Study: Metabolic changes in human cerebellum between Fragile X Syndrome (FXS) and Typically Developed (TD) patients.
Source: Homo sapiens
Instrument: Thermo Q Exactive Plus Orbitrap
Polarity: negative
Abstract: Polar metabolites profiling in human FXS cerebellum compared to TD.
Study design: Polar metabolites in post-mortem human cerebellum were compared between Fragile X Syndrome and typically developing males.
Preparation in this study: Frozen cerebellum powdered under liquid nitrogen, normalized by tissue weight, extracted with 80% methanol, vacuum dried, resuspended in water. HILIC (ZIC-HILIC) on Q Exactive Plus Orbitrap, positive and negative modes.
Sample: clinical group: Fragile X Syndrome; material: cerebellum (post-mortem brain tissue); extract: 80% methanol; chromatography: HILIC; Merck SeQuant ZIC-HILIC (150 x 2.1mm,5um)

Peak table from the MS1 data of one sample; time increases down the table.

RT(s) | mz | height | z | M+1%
587 | 132.056 | 1.3e5 | - | -
587 | 98.024 | 1.2e5 | - | -
587 | 221.060 | 1.1e5 | - | -
587 | 241.031 | 1.1e5 | 1 | 4
587 | 87.007 | 9.8e4 | - | -
587 | 296.966 | 9.0e4 | 1 | 14
587 | 263.039 | 8.6e4 | - | -
587 | 274.969 | 8.6e4 | 1 | 4
587 | 252.986 | 6.8e4 | - | -
587 | 192.911 | 6.5e4 | - | -
587 | 257.005 | 4.8e4 | - | -
587 | 116.923 | 4.8e4 | - | -
587 | 162.066 | 3.9e4 | - | -
587 | 177.077 | 3.5e4 | - | -
587 | 187.062 | 3.3e4 | - | -
587 | 457.044 | 3.0e4 | 1 | 14
587 | 129.018 | 3.0e4 | - | -
587 | 484.000 | 2.8e4 | - | -
587 | 99.044 | 2.5e4 | - | -
587 | 113.034 | 2.3e4 | - | -
587 | 323.947 | 2.3e4 | - | -
587 | 156.066 | 2.2e4 | - | -
587 | 290.943 | 2.1e4 | - | -
587 | 486.001 | 2.0e4 | - | -
587 | 479.026 | 1.8e4 | - | -
587 | 487.000 | 4.1e4 | 1 | 15
587 | 484.999 | 3.1e4 | - | -
587 | 318.974 | 2.9e4 | 1 | 13
587 | 415.029 | 2.6e4 | 1 | 39
587 | 242.960 | 1.9e4 | - | -
589 | 276.987 | 9.9e4 | - | -
589 | 225.061 | 8.4e4 | - | -
589 | 231.098 | 5.1e4 | - | -
589 | 125.023 | 4.6e4 | - | -
589 | 99.008 | 4.0e4 | - | -
589 | 354.935 | 2.9e4 | - | -
589 | 219.048 | 2.8e4 | - | -
589 | 141.018 | 2.6e4 | - | -
589 | 326.949 | 2.2e4 | - | -
589 | 94.029 | 2.1e4 | - | -
